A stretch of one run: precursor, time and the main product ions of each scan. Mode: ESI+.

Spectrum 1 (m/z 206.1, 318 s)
strong (>30%): 146.8 187.9 187.0
medium (5-30%): 80.8 85.9 188.9

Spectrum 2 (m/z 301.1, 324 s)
strong (>30%): 245.0
medium (5-30%): 283.1 176.0 284.1 255.1 232.9 246.1 240.1 273.0 171.0

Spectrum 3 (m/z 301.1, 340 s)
strong (>30%): 245.0 283.2
medium (5-30%): 176.1 240.1 284.1 255.0 232.9 273.1 170.9 243.0

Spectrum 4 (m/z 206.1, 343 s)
strong (>30%): 147.0 187.9
medium (5-30%): 80.8 187.0 85.9 188.9

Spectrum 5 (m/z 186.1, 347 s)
strong (>30%): 167.0 169.0 167.9
medium (5-30%): 144.9 149.0 140.9 104.9 103.9 139.0 81.9

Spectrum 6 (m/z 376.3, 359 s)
strong (>30%): 258.8 256.8 359.1 357.2
medium (5-30%): 260.9 358.1 257.9 307.0 260.0 317.0

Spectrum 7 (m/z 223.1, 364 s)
strong (>30%): 176.9
medium (5-30%): 205.0 96.8 162.8 163.9 187.0 208.9 207.0
weak (<5%): 164.9

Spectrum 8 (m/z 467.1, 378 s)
strong (>30%): 337.0 349.9 350.9 352.0 319.1 398.8 449.3 232.8 448.3
medium (5-30%): 348.9

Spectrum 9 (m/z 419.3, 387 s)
strong (>30%): 274.7 149.0 292.9
medium (5-30%): 401.3 350.8 304.0 400.3 359.9 302.0 303.0

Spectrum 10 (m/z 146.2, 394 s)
strong (>30%): 129.0 71.9
medium (5-30%): 74.9 129.9 57.9 112.0
weak (<5%): 86.9

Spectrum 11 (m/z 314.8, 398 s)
strong (>30%): 198.7 196.8 297.1 296.1 279.0 256.9
medium (5-30%): 276.9 255.0 185.1 198.0

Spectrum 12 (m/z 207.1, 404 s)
strong (>30%): 146.8 80.8
medium (5-30%): 189.0 85.9 188.0
weak (<5%): 148.9

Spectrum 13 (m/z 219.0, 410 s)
strong (>30%): 201.0 158.9 82.7
medium (5-30%): 149.9 160.9 150.9 200.0 90.8 176.9 173.1

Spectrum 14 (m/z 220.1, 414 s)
strong (>30%): 176.0 116.9 132.9
medium (5-30%): 158.9 201.0 82.8 160.9 161.9 123.0 202.0

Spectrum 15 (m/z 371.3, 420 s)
strong (>30%): 254.7 258.9 354.9 268.2
medium (5-30%): 147.0 129.0 240.8 235.0 352.2 334.9

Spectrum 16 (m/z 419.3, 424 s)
strong (>30%): 274.6 149.0 292.9 401.2 303.9 350.6 302.0
medium (5-30%): 302.9 275.2 360.1

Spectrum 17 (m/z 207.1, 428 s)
strong (>30%): 146.8 80.8
medium (5-30%): 189.0 85.9 188.0

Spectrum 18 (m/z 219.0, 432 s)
strong (>30%): 200.9 158.9 82.7
medium (5-30%): 160.9 150.0 200.0 150.8 85.9 182.9 177.0

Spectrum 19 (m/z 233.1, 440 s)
strong (>30%): 96.7 215.0
medium (5-30%): 160.9 188.1 171.0 176.1 173.0 163.9 175.0 206.0

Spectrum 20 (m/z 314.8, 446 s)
strong (>30%): 198.7 196.8 279.0 276.9 297.1 256.8
medium (5-30%): 185.1 205.9 198.1 255.0

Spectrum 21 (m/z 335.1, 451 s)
strong (>30%): 218.9 216.9 317.1 316.0 216.0
medium (5-30%): 304.2 210.0 218.0 277.9 265.9

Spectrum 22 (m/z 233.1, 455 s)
strong (>30%): 96.8 215.0
medium (5-30%): 160.9 176.0 164.0 114.7 175.0 188.0 165.0 173.0

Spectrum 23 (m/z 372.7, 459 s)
strong (>30%): 256.7 254.7
medium (5-30%): 354.2 268.2 356.0 259.0 355.2 198.1 260.1 147.0

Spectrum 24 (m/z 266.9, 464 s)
strong (>30%): 198.7 230.1 249.1 208.8 149.9 206.8
medium (5-30%): 248.0 195.0 131.9 206.0

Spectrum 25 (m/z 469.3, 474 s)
strong (>30%): 329.1 400.7 352.9 351.9 350.8 353.9
medium (5-30%): 451.2 342.9 432.9 234.9

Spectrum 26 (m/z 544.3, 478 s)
strong (>30%): 183.9 526.3
medium (5-30%): 485.2 525.3 483.2 527.3 486.3 484.3 497.8 428.8

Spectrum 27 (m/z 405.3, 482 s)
strong (>30%): 288.0 387.2 288.9 347.1 290.0 336.8 386.2 346.1 360.1 286.8

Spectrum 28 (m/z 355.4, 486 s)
strong (>30%): 284.8 337.1 267.0 336.2
medium (5-30%): 218.9 200.0 338.2 285.9 318.8 295.0

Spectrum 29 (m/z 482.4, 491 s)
strong (>30%): 320.1
medium (5-30%): 366.9 464.4 463.3 364.9 365.9 413.2 423.3 414.7 435.9

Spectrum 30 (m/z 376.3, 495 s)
strong (>30%): 258.8 357.1 256.6 359.1 358.1 307.0 257.9 260.0
medium (5-30%): 318.0 260.9

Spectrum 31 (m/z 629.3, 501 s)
strong (>30%): 560.6 512.8 511.8 582.7 510.7 513.8 611.5 502.7 592.7 610.8

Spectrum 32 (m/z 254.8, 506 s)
strong (>30%): 196.8
medium (5-30%): 237.0 219.0 80.8 236.0
weak (<5%): 138.8

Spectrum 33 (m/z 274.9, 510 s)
strong (>30%): 206.0 206.8 256.1 213.9 215.9 257.1 216.9
medium (5-30%): 214.9 212.2 177.0

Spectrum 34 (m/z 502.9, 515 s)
strong (>30%): 361.2
medium (5-30%): 386.8 483.9 485.3 362.3 456.8 384.8 466.9 434.8 385.9

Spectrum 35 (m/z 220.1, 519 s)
strong (>30%): 176.0 116.9 201.0 132.9 158.9
medium (5-30%): 82.8 160.9 202.0 123.0 162.0

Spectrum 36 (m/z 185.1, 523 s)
strong (>30%): 166.9 103.9
medium (5-30%): 124.9 149.0 166.0 140.9 102.0 143.8 142.8
weak (<5%): 139.0

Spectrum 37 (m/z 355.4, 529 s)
strong (>30%): 284.9 337.0 266.9 218.9 336.2 318.9 200.1
medium (5-30%): 338.1 226.9 296.9

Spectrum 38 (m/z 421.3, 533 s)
strong (>30%): 403.1 352.9 321.1 304.0 295.1 375.0 275.9 304.9 402.2 384.6

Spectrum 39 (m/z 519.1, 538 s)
strong (>30%): 502.9 298.7 281.0
medium (5-30%): 402.9 472.9 392.7 361.1 401.9 450.7 500.7

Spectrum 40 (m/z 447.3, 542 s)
strong (>30%): 329.9 331.9 429.1 288.6 272.0 430.1 331.0 390.0 387.9 307.1

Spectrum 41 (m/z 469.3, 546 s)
strong (>30%): 329.1 400.7 352.9 351.8 451.1 353.9 350.9
medium (5-30%): 434.0 422.9 452.1

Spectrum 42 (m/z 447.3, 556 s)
strong (>30%): 288.6 429.1 329.9 430.1 331.9 307.1 431.0 378.9 272.0 331.0

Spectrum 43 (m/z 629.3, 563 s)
strong (>30%): 511.8 512.8 560.5 611.4 513.9 582.8 610.4 592.8 502.6 510.7

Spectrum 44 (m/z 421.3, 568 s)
strong (>30%): 403.1 303.9 352.8 304.9 321.2 385.0 402.2 295.9 362.1 305.9

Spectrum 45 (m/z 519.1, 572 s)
strong (>30%): 502.9 298.7 281.0
medium (5-30%): 392.7 402.9 401.9 472.9 450.8 400.8 390.9

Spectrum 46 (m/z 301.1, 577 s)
strong (>30%): 271.0 210.9
medium (5-30%): 225.0 272.0 245.0 212.0 281.1
weak (<5%): 282.1 132.1

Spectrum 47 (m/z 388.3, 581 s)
strong (>30%): 271.9 369.2 220.1 352.0 203.1 370.2
medium (5-30%): 272.9 330.0 371.1 200.0

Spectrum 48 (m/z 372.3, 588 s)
strong (>30%): 355.0 258.9 256.7
medium (5-30%): 268.2 147.0 254.8 128.9 240.8 354.2 356.0

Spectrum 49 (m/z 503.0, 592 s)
strong (>30%): 386.8 361.2 456.8 466.9 484.1 385.9 434.8 384.8 485.4 484.8

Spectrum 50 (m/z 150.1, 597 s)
strong (>30%): 132.9
medium (5-30%): 103.9 80.8 119.9 130.9

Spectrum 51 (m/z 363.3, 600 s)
strong (>30%): 246.9 246.3 149.0
medium (5-30%): 345.1 265.0 305.0 347.2 346.1 226.9 247.9

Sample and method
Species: Hirudo medicinalis
MS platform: LTQ FT
Preparation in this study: Nano-DESI sampling of leech ganglia; data-dependent and targeted MS/MS on LTQ FT (ion trap IT or FT detection); standards infused by nanomate.
Material: Retzius neuron in ganglion
Method: data-dependent MS/MS
Project: Leech Ganglia small metabolites nanoDESI-MS/MS and Standards
